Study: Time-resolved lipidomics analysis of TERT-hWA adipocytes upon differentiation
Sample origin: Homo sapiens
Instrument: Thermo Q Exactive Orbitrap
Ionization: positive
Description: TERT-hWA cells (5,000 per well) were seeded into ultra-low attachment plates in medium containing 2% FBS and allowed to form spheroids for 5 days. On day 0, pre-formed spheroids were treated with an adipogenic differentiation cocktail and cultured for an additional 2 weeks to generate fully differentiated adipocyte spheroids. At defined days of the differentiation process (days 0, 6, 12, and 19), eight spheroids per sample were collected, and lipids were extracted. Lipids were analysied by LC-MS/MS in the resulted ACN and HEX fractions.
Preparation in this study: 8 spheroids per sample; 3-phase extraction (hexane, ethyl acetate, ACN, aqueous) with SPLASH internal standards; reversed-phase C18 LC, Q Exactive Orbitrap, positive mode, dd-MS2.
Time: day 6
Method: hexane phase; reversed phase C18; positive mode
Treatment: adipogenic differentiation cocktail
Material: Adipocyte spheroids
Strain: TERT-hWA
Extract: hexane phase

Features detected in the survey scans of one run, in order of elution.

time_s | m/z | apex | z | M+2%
1946 | 686.440 | 1.0e5 | - | -
1946 | 331.223 | 9.2e4 | - | -
1946 | 257.100 | 6.8e4 | - | -
1946 | 389.346 | 5.1e4 | - | -
1946 | 317.136 | 5.1e4 | - | -
1949 | 505.864 | 1.6e5 | - | -
1949 | 614.820 | 1.3e5 | - | -
1949 | 349.061 | 1.1e5 | - | -
1949 | 394.302 | 8.2e4 | - | -
1949 | 493.895 | 6.0e4 | - | -
1949 | 536.861 | 5.5e4 | - | -
1949 | 327.179 | 5.3e4 | - | -
1949 | 751.563 | 5.2e4 | - | -
1949 | 305.245 | 4.7e4 | - | -
1952 | 262.051 | 1.9e5 | - | -
1952 | 587.549 | 1.4e5 | 1 | -
1952 | 559.518 | 1.4e5 | - | -
1952 | 573.851 | 1.2e5 | - | -
1952 | 670.838 | 7.8e4 | - | -
1952 | 709.826 | 7.0e4 | - | -
1952 | 295.152 | 6.9e4 | - | -
1952 | 258.170 | 4.8e4 | - | -
1954 | 311.929 | 2.5e5 | - | -
1954 | 365.106 | 2.1e5 | - | -
1954 | 626.845 | 1.6e5 | - | -
1954 | 261.110 | 1.4e5 | - | -
1954 | 267.158 | 1.1e5 | - | -
1954 | 286.908 | 1.0e5 | - | -
1954 | 355.282 | 9.7e4 | - | -
1954 | 304.300 | 8.4e4 | - | -
1954 | 332.332 | 7.2e4 | - | -
1954 | 402.358 | 5.1e4 | - | -
1954 | 369.298 | 5.1e4 | - | -
1957 | 270.978 | 2.5e5 | - | -
1957 | 901.813 | 2.5e5 | - | -
1957 | 697.851 | 2.4e5 | - | -
1957 | 833.825 | 2.3e5 | - | -
1957 | 731.844 | 2.3e5 | - | -
1957 | 401.263 | 2.2e5 | - | -
1957 | 423.276 | 2.1e5 | - | -
1957 | 558.858 | 2.1e5 | - | -
1957 | 257.136 | 2.1e5 | - | -
1957 | 867.819 | 2.0e5 | - | -
1957 | 612.880 | 2.0e5 | 1 | -
1957 | 663.857 | 1.9e5 | - | -
1957 | 964.785 | 1.9e5 | - | -
1957 | 457.278 | 1.8e5 | - | -
1957 | 651.868 | 1.8e5 | - | -
1957 | 680.867 | 1.8e5 | - | -
1957 | 935.806 | 1.8e5 | - | -
1957 | 315.178 | 1.7e5 | - | -
1957 | 719.856 | 1.6e5 | - | -
1957 | 694.833 | 1.6e5 | - | -
1957 | 345.898 | 1.6e5 | - | -
1957 | 748.855 | 1.6e5 | - | -
1957 | 1032.772 | 1.6e5 | - | -
1957 | 359.241 | 1.5e5 | - | -
1957 | 787.842 | 1.5e5 | - | -
1957 | 413.886 | 1.4e5 | - | -
1957 | 1037.787 | 1.4e5 | - | -
1957 | 762.821 | 1.4e5 | - | -
1957 | 277.911 | 1.3e5 | - | -
1957 | 629.865 | 1.3e5 | - | -
1957 | 855.829 | 1.3e5 | - | -
1957 | 481.873 | 1.2e5 | - | -
1957 | 816.843 | 1.2e5 | - | -
1957 | 830.809 | 1.1e5 | - | -
1957 | 301.162 | 1.0e5 | - | -
1957 | 474.941 | 1.0e5 | - | -
1957 | 399.309 | 1.0e5 | - | -
1957 | 271.153 | 1.0e5 | - | -
1957 | 759.853 | 1.0e5 | - | -
1957 | 1100.759 | 9.6e4 | - | -
1957 | 443.335 | 9.5e4 | - | -
1957 | 261.131 | 9.2e4 | - | -
1957 | 898.797 | 8.9e4 | - | -
1957 | 313.236 | 8.9e4 | - | -
1957 | 488.956 | 8.8e4 | - | -
1957 | 884.830 | 8.7e4 | - | -
1957 | 379.250 | 8.6e4 | - | -
1957 | 368.426 | 7.8e4 | - | -
1957 | 271.190 | 7.7e4 | - | -
1957 | 429.320 | 7.6e4 | - | -
1957 | 317.194 | 6.6e4 | - | -
1957 | 287.147 | 6.3e4 | - | -
1957 | 256.080 | 6.1e4 | - | -
1957 | 1168.744 | 6.0e4 | - | -
1957 | 1059.787 | 5.9e4 | - | -
1957 | 269.075 | 5.1e4 | - | -
1957 | 876.312 | 4.6e4 | - | -
1960 | 351.100 | 2.5e5 | 1 | -
1960 | 880.821 | 2.4e5 | - | -
1960 | 812.833 | 2.2e5 | - | -
1960 | 317.115 | 1.9e5 | - | -
1960 | 744.845 | 1.9e5 | 2 | -
1960 | 914.814 | 1.8e5 | - | -
1960 | 948.808 | 1.8e5 | - | -
1960 | 710.851 | 1.6e5 | 2 | -
1960 | 676.858 | 1.6e5 | - | -
1960 | 1050.792 | 1.5e5 | - | -
1960 | 875.809 | 1.4e5 | - | -
1960 | 739.836 | 1.1e5 | - | -
1960 | 358.251 | 1.0e5 | - | -
1960 | 705.842 | 1.0e5 | - | -
1960 | 264.929 | 1.0e5 | - | -
1960 | 841.816 | 9.4e4 | 2 | -
1960 | 1152.773 | 9.0e4 | - | -
1960 | 406.953 | 8.9e4 | - | -
1960 | 1084.785 | 8.9e4 | - | -
1960 | 1051.295 | 8.2e4 | - | -
1960 | 642.864 | 7.6e4 | - | -
1960 | 589.854 | 7.4e4 | - | -
1960 | 334.223 | 6.8e4 | - | -
1962 | 650.851 | 2.6e5 | - | -
1962 | 504.859 | 2.4e5 | - | -
1962 | 718.839 | 2.3e5 | - | -
1962 | 572.847 | 2.2e5 | - | -
1962 | 786.826 | 2.1e5 | - | -
1962 | 854.814 | 1.9e5 | - | -
1962 | 778.839 | 1.8e5 | 2 | -
1962 | 640.834 | 1.8e5 | - | -
1962 | 846.826 | 1.6e5 | 2 | -
1962 | 922.802 | 1.4e5 | 1 | -
1962 | 990.790 | 1.3e5 | - | -
1962 | 346.010 | 1.2e5 | - | -
1962 | 1016.795 | 1.1e5 | - | -
1962 | 982.803 | 1.1e5 | 2 | -
1962 | 909.802 | 8.2e4 | - | -
1962 | 1126.764 | 8.2e4 | - | -
1962 | 943.797 | 7.2e4 | - | -
1962 | 672.854 | 6.8e4 | - | -
1962 | 359.205 | 6.7e4 | - | -
1962 | 315.085 | 6.4e4 | - | -
1962 | 980.767 | 5.4e4 | - | -
1962 | 399.179 | 4.0e4 | - | -
1965 | 271.033 | 2.3e5 | - | -
1965 | 283.213 | 7.9e4 | - | -
1965 | 437.255 | 6.3e4 | - | -
1965 | 269.198 | 6.0e4 | - | -
1965 | 393.229 | 5.3e4 | - | -
1965 | 371.216 | 4.9e4 | - | -
1965 | 525.308 | 2.9e4 | - | -
1968 | 314.098 | 4.1e4 | - | -
1968 | 1054.761 | 2.3e4 | - | -
1971 | 850.796 | 4.3e4 | - | -
1971 | 357.009 | 3.7e4 | - | -
1971 | 252.160 | 3.3e4 | - | -
1971 | 285.049 | 2.7e4 | - | -
1971 | 986.772 | 2.5e4 | - | -
1971 | 648.828 | 2.3e4 | - | -
1971 | 273.031 | 1.9e4 | - | -
1973 | 442.871 | 1.1e5 | - | -
1973 | 306.895 | 1.0e5 | - | -
1973 | 510.859 | 8.1e4 | - | -
1973 | 374.883 | 7.9e4 | - | -
1973 | 578.846 | 7.4e4 | - | -
1973 | 355.012 | 6.1e4 | - | -
1973 | 646.833 | 5.8e4 | - | -
1973 | 714.821 | 5.0e4 | - | -
1973 | 782.809 | 4.4e4 | - | -
1973 | 444.866 | 4.1e4 | - | -
1973 | 512.854 | 3.2e4 | - | -
1973 | 376.878 | 3.2e4 | - | -
1973 | 580.841 | 2.8e4 | - | -
1973 | 359.008 | 2.7e4 | - | -
1973 | 477.910 | 2.6e4 | - | -
1973 | 681.872 | 1.9e4 | - | -
1973 | 614.883 | 1.5e4 | - | -
1976 | 308.891 | 3.9e4 | - | -
1976 | 764.835 | 3.1e4 | - | -
1976 | 439.874 | 1.9e4 | - | -
1976 | 341.934 | 1.9e4 | - | -
1976 | 900.812 | 1.9e4 | - | -
1976 | 656.809 | 1.9e4 | - | -
1976 | 507.861 | 1.8e4 | - | -
1976 | 371.886 | 1.5e4 | - | -
1976 | 575.849 | 1.5e4 | - | -
1976 | 466.879 | 1.3e4 | - | -
1976 | 720.778 | 1.2e4 | - | -
1979 | 272.945 | 1.5e5 | 1 | 14
1979 | 696.848 | 3.9e4 | - | -
1979 | 384.858 | 3.2e4 | - | -
1979 | 277.177 | 2.9e4 | - | -
1979 | 686.827 | 2.8e4 | - | -
1979 | 303.898 | 2.6e4 | - | -
1979 | 576.846 | 2.5e4 | - | -
1979 | 588.821 | 2.3e4 | - | -
1979 | 832.822 | 2.2e4 | - | -
1979 | 410.917 | 2.0e4 | - | -
1979 | 822.800 | 1.9e4 | - | -
1979 | 644.834 | 1.9e4 | - | -
1979 | 584.803 | 1.7e4 | - | -
1979 | 890.788 | 1.7e4 | - | -
1979 | 630.807 | 1.5e4 | - | -
1979 | 652.791 | 1.4e4 | - | -
1979 | 698.794 | 1.3e4 | - | -
1979 | 522.902 | 1.3e4 | - | -
1979 | 437.876 | 1.1e4 | - | -
1981 | 560.873 | 6.8e4 | - | -
1981 | 482.866 | 4.5e4 | - | -
